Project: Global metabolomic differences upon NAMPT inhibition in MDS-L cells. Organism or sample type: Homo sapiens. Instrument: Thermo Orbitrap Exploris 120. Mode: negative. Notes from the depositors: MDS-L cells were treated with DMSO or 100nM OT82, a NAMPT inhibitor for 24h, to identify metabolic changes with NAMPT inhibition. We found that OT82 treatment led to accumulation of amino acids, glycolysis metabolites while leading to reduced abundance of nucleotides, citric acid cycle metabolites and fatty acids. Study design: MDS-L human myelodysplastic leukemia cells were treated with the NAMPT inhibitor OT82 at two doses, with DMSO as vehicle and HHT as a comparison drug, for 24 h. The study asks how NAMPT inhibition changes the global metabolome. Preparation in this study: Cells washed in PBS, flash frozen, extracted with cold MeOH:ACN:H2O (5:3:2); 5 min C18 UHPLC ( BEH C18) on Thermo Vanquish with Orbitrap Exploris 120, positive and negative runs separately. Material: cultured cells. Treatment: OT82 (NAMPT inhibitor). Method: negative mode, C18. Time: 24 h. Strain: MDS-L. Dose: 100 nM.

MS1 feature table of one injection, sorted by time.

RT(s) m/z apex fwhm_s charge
112 459.260 1.1e5 3 -
112 113.024 9.2e4 40 -
112 82.954 8.2e4 8 -
112 411.179 8.1e4 3 -
112 481.221 7.3e4 2 -
112 403.161 7.2e4 5 -
112 572.211 7.1e4 2 -
112 225.077 6.6e4 8 -
112 415.161 5.9e4 5 -
112 281.103 5.3e4 7 -
112 171.139 5.3e4 8 -
112 365.101 4.9e4 2 -
112 355.213 4.8e4 5 -
112 375.202 1.9e5 3 1
112 115.040 1.6e5 21 -
112 601.323 1.4e5 1 -
112 487.255 9.9e4 3 -
112 94.981 9.4e4 24 -
112 269.103 9.4e4 6 -
112 321.155 8.2e4 3 -
112 136.863 8.1e4 3 -
112 222.070 7.7e4 4 -
112 223.064 6.9e4 5 -
112 357.014 6.8e4 5 -
112 251.129 6.6e4 5 -
112 193.087 5.7e4 10 -
112 325.202 5.7e4 6 -
112 419.192 5.4e4 8 -
112 342.001 5.0e4 4 -
112 222.128 3.9e4 3 -
112 241.144 2.9e5 3 -
112 320.190 1.7e5 1 -
112 135.045 1.4e5 2 -
112 222.067 1.2e5 5 -
112 329.124 1.1e5 7 -
112 211.134 7.7e4 11 -
112 409.163 4.6e4 2 -
112 199.134 3.2e5 3 1
112 215.092 2.1e5 6 -
112 102.957 1.6e5 13 -
